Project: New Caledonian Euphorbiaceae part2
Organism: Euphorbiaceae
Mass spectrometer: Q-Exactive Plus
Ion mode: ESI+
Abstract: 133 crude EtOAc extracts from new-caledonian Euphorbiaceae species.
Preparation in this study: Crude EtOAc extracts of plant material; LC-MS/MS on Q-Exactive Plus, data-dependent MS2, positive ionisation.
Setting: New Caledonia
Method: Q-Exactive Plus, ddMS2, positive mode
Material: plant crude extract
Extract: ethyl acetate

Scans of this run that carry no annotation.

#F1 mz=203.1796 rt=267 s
strong (>30%): 95.0860 107.0859 109.1015 133.1013 147.1169 203.1796
medium (5-30%): 64.0756 69.0705 81.0704 84.9602 93.0704 105.0703 119.0857 121.1015 123.1171 135.1169 161.1326 175.1483

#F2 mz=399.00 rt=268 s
strong (>30%): 339.9897
medium (5-30%): 320.0445 340.9931 366.9769
weak (<5%): 71.0861 101.0601 111.0443 295.9627 310.9864 311.9943 323.9945 324.9660 338.9821 351.9538 355.0135 367.9793

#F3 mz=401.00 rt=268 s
strong (>30%): 341.9868
medium (5-30%): 326.9631 340.9933 342.9902 368.9739
weak (<5%): 95.0860 297.9578 312.9833 313.9919 320.0432 322.0420 325.9909 339.9877 353.9494 357.0100 367.9803 369.9771

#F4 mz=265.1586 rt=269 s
strong (>30%): 209.0960 223.1116
medium (5-30%): 181.1010 195.1169 197.0960 205.1013 207.0803 210.0995 221.0968 221.1320 222.1037 223.1451 224.1153 247.1479 265.1582
weak (<5%): 195.0807 232.1237 236.1194

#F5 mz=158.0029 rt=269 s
strong (>30%): 106.9922 125.0026
medium (5-30%): 55.9351 74.9381 78.9975 97.0079 115.9643 117.9596 128.9508 135.9453 146.9612
weak (<5%): 76.9335 88.9688 90.9481 102.0916 107.9506 133.9746 153.9558

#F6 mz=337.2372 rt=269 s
strong (>30%): 95.0859 119.0857
medium (5-30%): 67.0548 69.0704 81.0704 93.0702 105.0700 107.0860 109.1014 121.1011 133.1009 145.1011 147.1168 159.1169 161.1326 171.1170 189.1270 273.2201

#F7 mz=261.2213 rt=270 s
strong (>30%): 95.0859 261.2210
medium (5-30%): 69.0704 81.0703 93.0702 105.0701 107.0858 109.1013 119.0856 121.1012 131.0859 133.1011 145.1014 147.1167 149.1324 159.1168 173.1323 243.2104

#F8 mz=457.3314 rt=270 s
strong (>30%): 85.0652 95.0858 107.0857 109.1014 119.0857 121.1013 133.1012 135.1167 145.1011 147.1167 149.1324 159.1166 161.1323 173.1323 175.1481 185.1324 187.1479 203.1430

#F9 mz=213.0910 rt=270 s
strong (>30%): 213.0909
medium (5-30%): 170.0725 185.0960
weak (<5%): 69.0340 129.0700 142.0778 143.0857 152.0621 157.0649 157.1012 158.1044 167.0854 168.0887 171.0761 186.0994 195.0789 198.0672 199.0741

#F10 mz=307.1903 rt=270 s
strong (>30%): 83.0496 111.0443
medium (5-30%): 55.0550 57.0342 64.0688 67.0549 79.0546 81.0704 93.0703 95.0860 105.0700 107.0495 107.0859 109.1015 119.0858 131.0855 133.1009 135.0805

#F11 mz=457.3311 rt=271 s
strong (>30%): 85.0653 95.0859 107.0858 109.1014 119.0857 121.1013 133.1012 135.1168 145.1012 147.1169 149.1324 159.1167 161.1324 173.1326 175.1482 185.1322 187.1481 203.1428

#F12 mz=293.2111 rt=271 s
strong (>30%): 67.0549 69.0705 71.0861 79.0548 81.0704 83.0860 93.0703 95.0495 95.0859 99.0808 107.0494 107.0858 133.1011 151.1116 161.0961 163.1116 177.1274 229.1949

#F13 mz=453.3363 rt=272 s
strong (>30%): 81.0704 95.0859 107.0858 109.1015 119.0856 121.1013 133.1012 145.1011 147.1168 159.1166 161.1323 173.1325 175.1481 187.1480 189.1636 201.1636 213.1636 215.1793

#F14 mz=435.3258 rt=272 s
strong (>30%): 81.0703 95.0859 107.0857 109.1014 119.0856 121.1013 133.1010 145.1010 147.1167 159.1166 173.1323 175.1480 187.1480 189.1637 201.1637 213.1635 389.3202 435.3249

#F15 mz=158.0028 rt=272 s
strong (>30%): 106.9922 125.0026
medium (5-30%): 55.9351 74.9380 78.9975 97.0079 115.9642 117.9597 128.9508 135.9453 146.9612
weak (<5%): 76.9335 88.9688 90.9480 102.0916 107.9507 133.9745 153.9557

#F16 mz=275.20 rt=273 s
strong (>30%): 229.1949 275.2002
medium (5-30%): 69.0704 81.0703 95.0858 105.0701 119.0856 133.1012 135.1168 147.0439 147.1168 149.1323 157.0647 159.1167 161.1324 173.1324 215.1065 230.1983

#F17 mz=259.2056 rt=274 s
strong (>30%): 81.0703 259.2054
medium (5-30%): 95.0859 105.0701 107.0857 109.1013 119.0856 121.1013 133.1012 135.1167 145.1011 147.1167 149.1324 159.1167 161.1324 185.1324 231.2105 241.1948

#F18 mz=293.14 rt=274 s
strong (>30%): 81.0703 93.0703 95.0494 95.0859 97.0288 105.0701 107.0857 119.0856 121.0651 147.0804 151.1117 161.0961 175.0753 185.0961 187.1115 197.0960 203.1063 215.1066

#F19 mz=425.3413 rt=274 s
strong (>30%): 81.0703 85.0652 95.0859 107.0858 109.1015 119.0857 121.1014 123.1169 133.1012 135.1169 147.1168 149.1325 159.1167 161.1325 163.1481 175.1480 201.1636 203.1793

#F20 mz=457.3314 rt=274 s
strong (>30%): 81.0703 95.0859 107.0858 109.1015 119.0857 121.1013 123.1170 133.1012 135.1169 137.1325 145.1009 147.1168 159.1167 161.1325 173.1324
medium (5-30%): 85.0653 149.1325 187.1476

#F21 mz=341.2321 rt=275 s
strong (>30%): 147.1168 231.2106 305.2110
medium (5-30%): 69.0704 81.0704 93.0704 95.0860 105.0701 109.1015 119.0857 121.1013 133.1017 161.1324 175.1478 193.1223 232.2144 259.2058 277.2164

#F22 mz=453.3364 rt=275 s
strong (>30%): 81.0703 95.0859 107.0858 109.1014 119.0856 121.1013 133.1012 135.1168 145.1013 147.1166 149.1326 159.1166 161.1321 175.1480 187.1479 189.1638 201.1635 203.1794

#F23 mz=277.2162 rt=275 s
strong (>30%): 69.0704 81.0703 93.0703 95.0859 105.0703 107.0857 119.0856 121.1013 133.1012 135.1168 147.1167 161.1324 175.1480 231.2105
medium (5-30%): 79.0547 109.1014 149.1325 277.2159

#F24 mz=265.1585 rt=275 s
strong (>30%): 181.1009 197.0959 209.0959 221.1321 223.1117 247.1478
medium (5-30%): 195.1163 205.1011 207.0804 207.1163 210.0994 221.0985 222.1037 222.1380 223.1468 232.1243 248.1518 265.1577

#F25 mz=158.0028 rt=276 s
strong (>30%): 106.9922 125.0026
medium (5-30%): 55.9351 74.9381 78.9975 97.0079 115.9642 117.9596 128.9508 135.9453 146.9612
weak (<5%): 76.9335 88.9689 90.9481 102.0916 107.9507 133.9745 153.9558

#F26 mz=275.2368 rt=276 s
strong (>30%): 81.0703 93.0702 95.0859 105.0701 107.0858 109.1014 119.0857 121.1013 123.1170 133.1011 135.1168 147.1167 149.1324 161.1324 163.1480 257.2261 275.2363
medium (5-30%): 173.1324

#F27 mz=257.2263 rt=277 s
strong (>30%): 95.0859 201.1636 257.2260
medium (5-30%): 81.0704 105.0701 107.0857 109.1014 119.0856 121.1013 133.1011 135.1168 147.1167 149.1323 161.1324 163.1480 173.1323 175.1479 187.1479

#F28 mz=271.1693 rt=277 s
strong (>30%): 256.1455 271.1690
medium (5-30%): 69.0705 83.0860 135.0440 147.0803 149.0596 159.0804 173.0596 173.0959 175.0753 187.0753 189.0908 201.0910 215.1065 241.1220 257.1489
weak (<5%): 97.1015

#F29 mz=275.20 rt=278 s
strong (>30%): 81.0704 91.0547 93.0703 95.0859 105.0702 107.0858 109.1014 119.0856 121.1013 123.1170 133.1012 135.1168 147.1167 149.1324 161.1324 163.1479 257.2258 275.2007

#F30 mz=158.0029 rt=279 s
strong (>30%): 97.0079 106.9922 125.0026
medium (5-30%): 55.9351 74.9381 76.9335 78.9975 115.9643 117.9596 128.9508 135.9453 146.9612
weak (<5%): 88.9689 90.9480 102.0916 107.9507 133.9745 153.9558
